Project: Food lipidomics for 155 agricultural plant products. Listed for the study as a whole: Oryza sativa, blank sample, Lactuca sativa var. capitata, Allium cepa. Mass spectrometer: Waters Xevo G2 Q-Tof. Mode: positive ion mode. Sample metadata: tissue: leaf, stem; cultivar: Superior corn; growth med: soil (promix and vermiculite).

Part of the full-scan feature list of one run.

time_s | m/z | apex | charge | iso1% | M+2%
583 | 226.1877 | 6.9e2 | - | - | -
583 | 423.3989 | 1.4e3 | - | - | -
583 | 823.7328 | 1.3e3 | - | - | -
583 | 783.7241 | 8.6e2 | - | - | -
583 | 809.7568 | 6.8e2 | - | - | -
583 | 806.7124 | 6.3e2 | - | - | -
583 | 943.8465 | 5.6e2 | - | - | -
583 | 797.7482 | 5.5e2 | - | - | -
584 | 519.3052 | 1.3e3 | - | - | -
584 | 726.6995 | 1.1e3 | 1 | 63 | -
584 | 712.4772 | 6.3e2 | - | - | -
584 | 708.6661 | 4.7e2 | - | - | -
584 | 171.1530 | 7.0e2 | - | - | -
584 | 909.7843 | 6.6e2 | - | - | -
584 | 293.1951 | 4.7e2 | - | - | -
585 | 190.9589 | 1.9e3 | - | - | -
585 | 149.9332 | 1.7e3 | - | - | -
585 | 726.7135 | 1.4e3 | 1 | 38 | -
585 | 834.7707 | 1.1e3 | - | - | -
585 | 837.7737 | 1.0e3 | - | - | -
585 | 906.8612 | 7.3e2 | - | - | -
585 | 780.7028 | 6.6e2 | - | - | -
585 | 369.3504 | 6.5e2 | - | - | -
585 | 135.1011 | 5.7e2 | - | - | -
585 | 854.7986 | 5.6e2 | - | - | -
586 | 945.8513 | 9.4e2 | - | - | -
586 | 932.8553 | 8.3e2 | - | - | -
586 | 518.3031 | 5.7e2 | - | - | -
586 | 117.0927 | 5.0e2 | - | - | -
587 | 866.8111 | 2.2e3 | 1 | 60 | -
587 | 990.9288 | 2.2e3 | 1 | 58 | 24
587 | 613.5699 | 1.1e3 | 1 | 44 | -
587 | 859.8063 | 9.1e2 | - | - | -
587 | 853.6898 | 7.1e2 | - | - | -
587 | 868.8304 | 6.4e2 | - | - | -
587 | 821.7525 | 6.3e2 | - | - | -
587 | 918.8245 | 5.9e2 | - | - | -
587 | 908.8297 | 5.6e2 | - | - | -
587 | 668.6323 | 5.2e2 | - | - | -
587 | 689.4892 | 5.0e2 | - | - | -
587 | 783.7402 | 4.8e2 | - | - | -
587 | 844.7780 | 1.8e3 | - | - | -
587 | 900.8098 | 9.9e2 | - | - | -
587 | 858.8100 | 8.9e2 | - | - | -
587 | 923.6625 | 7.5e2 | - | - | -
587 | 193.1510 | 7.5e2 | - | - | -
587 | 795.7152 | 6.7e2 | - | - | -
587 | 167.0341 | 5.2e2 | - | - | -
587 | 792.6936 | 5.2e2 | - | - | -
588 | 851.6995 | 1.7e3 | - | - | -
588 | 714.4968 | 1.2e3 | - | - | -
588 | 893.8444 | 6.6e2 | - | - | -
588 | 537.4427 | 4.7e2 | - | - | -
588 | 866.8011 | 2.2e3 | - | - | -
588 | 837.7495 | 9.7e2 | - | - | -
588 | 267.1471 | 8.9e2 | - | - | -
588 | 688.5039 | 8.2e2 | - | - | -
589 | 874.8003 | 7.9e2 | - | - | -
590 | 850.7776 | 1.8e3 | - | - | -
590 | 980.8628 | 1.8e3 | 1 | 78 | -
590 | 851.7912 | 8.1e2 | - | - | -
590 | 852.7756 | 6.4e2 | - | - | -
590 | 837.7303 | 5.8e2 | - | - | -
590 | 904.8554 | 1.4e3 | - | - | -
590 | 893.8279 | 1.3e3 | - | - | -
590 | 833.7969 | 1.2e3 | - | - | -
590 | 839.8314 | 8.8e2 | - | - | -
590 | 237.1708 | 5.7e2 | - | - | -
590 | 859.7837 | 5.3e2 | - | - | -
591 | 932.8363 | 1.1e3 | - | - | -
591 | 809.7421 | 7.6e2 | - | - | -
591 | 865.8014 | 4.8e2 | - | - | -
591 | 834.7451 | 4.7e2 | - | - | -
591 | 839.8005 | 2.0e3 | - | - | -
591 | 517.2967 | 1.3e3 | - | - | -
591 | 279.1630 | 1.2e3 | - | - | -
591 | 518.2905 | 1.0e3 | - | - | -
591 | 810.7835 | 6.6e2 | - | - | -
591 | 328.2674 | 4.8e2 | - | - | -
591 | 167.0366 | 4.7e2 | - | - | -
592 | 824.7589 | 1.5e3 | - | - | -
592 | 809.7122 | 9.8e2 | - | - | -
592 | 371.3147 | 9.1e2 | - | - | -
592 | 449.3306 | 7.5e2 | - | - | -
592 | 820.7421 | 7.2e2 | - | - | -
592 | 810.7556 | 9.4e2 | - | - | -
592 | 820.7257 | 8.6e2 | - | - | -
592 | 795.7302 | 5.6e2 | - | - | -
592 | 843.7563 | 5.5e2 | - | - | -
593 | 190.9604 | 1.6e3 | - | - | -
593 | 818.7664 | 1.4e3 | - | - | -
593 | 811.7569 | 8.8e2 | 1 | 62 | -
593 | 691.5016 | 5.9e2 | - | - | -
593 | 892.8233 | 1.7e3 | - | - | -
593 | 241.2027 | 1.6e3 | - | - | -
593 | 171.1542 | 7.7e2 | - | - | -
593 | 163.1326 | 5.0e2 | - | - | -
593 | 1022.9285 | 4.6e2 | - | - | -
593 | 338.3364 | 9.8e2 | - | - | -
593 | 837.7613 | 9.3e2 | - | - | -
593 | 968.8586 | 6.8e2 | - | - | -
593 | 825.7925 | 6.1e2 | - | - | -
594 | 536.4343 | 7.2e2 | - | - | -
594 | 918.8357 | 5.3e2 | - | - | -
594 | 892.8351 | 2.0e3 | - | - | -
594 | 838.7673 | 1.0e3 | - | - | -
594 | 199.1678 | 4.7e2 | - | - | -
594 | 433.3411 | 8.4e2 | - | - | -
594 | 835.7505 | 7.8e2 | - | - | -
594 | 866.8384 | 7.3e2 | - | - | -
594 | 156.1387 | 5.9e2 | - | - | -
594 | 875.7924 | 5.9e2 | - | - | -
595 | 768.7573 | 1.0e3 | - | - | -
595 | 139.0511 | 9.0e2 | - | - | -
595 | 182.1904 | 5.6e2 | - | - | -
595 | 171.1504 | 1.5e3 | - | - | -
595 | 819.7750 | 1.2e3 | - | - | -
595 | 893.8332 | 1.1e3 | - | - | -
595 | 167.0320 | 9.1e2 | - | - | -
595 | 876.8075 | 7.9e2 | - | - | -
595 | 766.6844 | 7.8e2 | - | - | -
595 | 716.5289 | 6.4e2 | 1 | 57 | -
595 | 449.3465 | 5.6e2 | - | - | -
595 | 754.7059 | 5.3e2 | - | - | -
595 | 880.8586 | 4.7e2 | - | - | -
595 | 517.2920 | 1.4e3 | - | - | -
595 | 839.8047 | 1.3e3 | - | - | -
595 | 879.8250 | 5.9e2 | - | - | -
595 | 119.0882 | 4.8e2 | - | - | -
595 | 807.7268 | 6.0e2 | - | - | -
595 | 111.0942 | 5.8e2 | - | - | -
595 | 409.3756 | 5.4e2 | - | - | -
596 | 149.0240 | 2.1e3 | 1 | 14 | -
596 | 714.5050 | 1.6e3 | - | - | -
596 | 193.1454 | 9.9e2 | - | - | -
596 | 187.1260 | 7.1e2 | - | - | -
596 | 808.7549 | 6.8e2 | - | - | -
596 | 409.3900 | 6.6e2 | - | - | -
596 | 796.7335 | 1.6e3 | - | - | -
596 | 880.8371 | 1.1e3 | 1 | 64 | -
596 | 769.7214 | 9.2e2 | - | - | -
596 | 809.7411 | 8.4e2 | - | - | -
596 | 893.8529 | 7.7e2 | 1 | 73 | -
596 | 393.2921 | 5.9e2 | - | - | -
596 | 862.8113 | 4.8e2 | - | - | -
596 | 969.8588 | 4.8e2 | - | - | -
596 | 427.3760 | 2.1e3 | 1 | 36 | -
596 | 782.7151 | 1.1e3 | - | - | -
596 | 694.6594 | 8.4e2 | - | - | -
596 | 399.3471 | 1.4e3 | - | - | -
596 | 866.8129 | 1.1e3 | - | - | -
596 | 823.7585 | 8.6e2 | - | - | -
596 | 766.7293 | 6.7e2 | - | - | -
597 | 808.7316 | 1.5e3 | - | - | -
597 | 279.1580 | 1.4e3 | - | - | -
597 | 338.3403 | 1.1e3 | - | - | -
597 | 444.4120 | 9.7e2 | - | - | -
597 | 864.7972 | 9.1e2 | - | - | -
597 | 904.8382 | 7.6e2 | - | - | -
597 | 769.7449 | 7.6e2 | - | - | -
597 | 205.0839 | 5.1e2 | - | - | -
597 | 712.5029 | 4.8e2 | - | - | -
597 | 822.7445 | 1.8e3 | - | - | -
597 | 267.1424 | 1.2e3 | - | - | -
597 | 519.2932 | 1.1e3 | - | - | -
597 | 850.8055 | 8.3e2 | - | - | -
597 | 195.1239 | 7.1e2 | - | - | -
597 | 879.8085 | 6.8e2 | - | - | -
597 | 517.2967 | 1.5e3 | - | - | -
597 | 958.8564 | 1.1e3 | - | - | -
597 | 399.3420 | 9.4e2 | - | - | -
597 | 920.8410 | 8.7e2 | - | - | -
597 | 767.7425 | 5.2e2 | - | - | -
598 | 810.7589 | 1.7e3 | - | - | -
598 | 825.7607 | 1.2e3 | - | - | -
598 | 536.4434 | 1.1e3 | - | - | -
598 | 863.7970 | 9.8e2 | - | - | -
598 | 860.7876 | 6.8e2 | - | - | -
598 | 151.0968 | 6.1e2 | - | - | -
598 | 691.5132 | 6.1e2 | - | - | -
598 | 768.7591 | 5.5e2 | - | - | -
598 | 1097.7493 | 4.9e2 | - | - | -
598 | 338.3447 | 1.3e3 | 1 | 30 | -
598 | 695.4610 | 7.8e2 | - | - | -
598 | 782.5747 | 5.1e2 | - | - | -
598 | 520.2951 | 4.6e2 | - | - | -
598 | 427.3782 | 2.1e3 | 1 | 42 | 21
598 | 838.7745 | 1.3e3 | - | - | -
598 | 892.8257 | 1.1e3 | - | - | -
598 | 167.0348 | 7.0e2 | - | - | -
598 | 708.6503 | 6.0e2 | - | - | -
598 | 904.8176 | 5.6e2 | - | - | -
599 | 399.3473 | 1.4e3 | 1 | 35 | -
599 | 1021.8947 | 1.1e3 | - | - | -
599 | 780.7174 | 1.0e3 | - | - | -
599 | 371.3092 | 8.0e2 | - | - | -
599 | 312.3607 | 6.0e2 | - | - | -
599 | 902.8147 | 4.7e2 | - | - | -
599 | 809.7312 | 8.9e2 | - | - | -
599 | 806.7104 | 8.2e2 | - | - | -
